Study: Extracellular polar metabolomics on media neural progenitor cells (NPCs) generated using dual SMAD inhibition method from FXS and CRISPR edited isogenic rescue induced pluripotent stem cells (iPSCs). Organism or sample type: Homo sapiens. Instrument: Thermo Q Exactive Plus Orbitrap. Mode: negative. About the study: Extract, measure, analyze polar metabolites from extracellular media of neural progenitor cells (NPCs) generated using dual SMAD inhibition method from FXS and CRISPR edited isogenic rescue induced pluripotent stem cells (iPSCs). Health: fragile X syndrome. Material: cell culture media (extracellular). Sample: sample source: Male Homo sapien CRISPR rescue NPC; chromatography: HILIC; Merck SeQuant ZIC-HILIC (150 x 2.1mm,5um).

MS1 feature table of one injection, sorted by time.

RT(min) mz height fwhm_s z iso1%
6.51 176.046 1.2e5 6 - -
6.51 167.070 1.2e5 6 - -
6.51 81.033 1.1e5 53 - -
6.51 257.115 1.0e5 13 - -
6.51 227.068 9.6e4 4 - -
6.51 177.040 9.3e4 9 - -
6.51 169.061 8.5e4 11 - -
6.51 292.034 8.1e4 9 - -
6.51 254.104 7.8e4 72 - -
6.51 242.104 1.4e5 71 - -
6.53 152.001 6.4e5 60 - -
6.53 138.030 1.3e5 17 - -
6.53 326.188 1.2e5 77 - -
6.53 165.055 1.0e5 14 - -
6.53 76.011 8.9e4 10 - -
6.56 135.970 2.3e5 98 - -
6.56 101.059 2.1e5 107 - -
6.56 194.939 2.0e5 34 - -
6.56 163.049 1.9e5 104 - -
6.56 250.948 8.4e4 85 - -
6.58 134.051 4.7e5 101 - -
6.58 103.002 1.3e5 30 - -
6.58 100.984 1.2e5 13 - -
6.58 161.036 1.0e5 16 - -
6.58 189.066 9.4e4 18 - -
6.58 102.026 9.2e4 13 - -
6.58 253.117 8.0e4 4 - -
6.60 91.029 7.3e5 7 - -
6.60 148.014 1.3e5 7 - -
6.60 199.108 1.2e5 6 - -
6.60 220.061 9.4e4 7 - -
6.60 156.029 9.1e4 14 - -
6.60 173.008 8.0e4 13 - -
6.63 212.075 1.2e5 27 - -
6.63 117.054 1.2e5 53 - -
6.63 195.066 9.6e4 10 - -
6.63 206.082 7.8e4 7 - -
6.63 139.003 7.7e4 6 - -
6.65 134.041 4.4e5 11 - -
6.65 297.153 2.5e5 75 - -
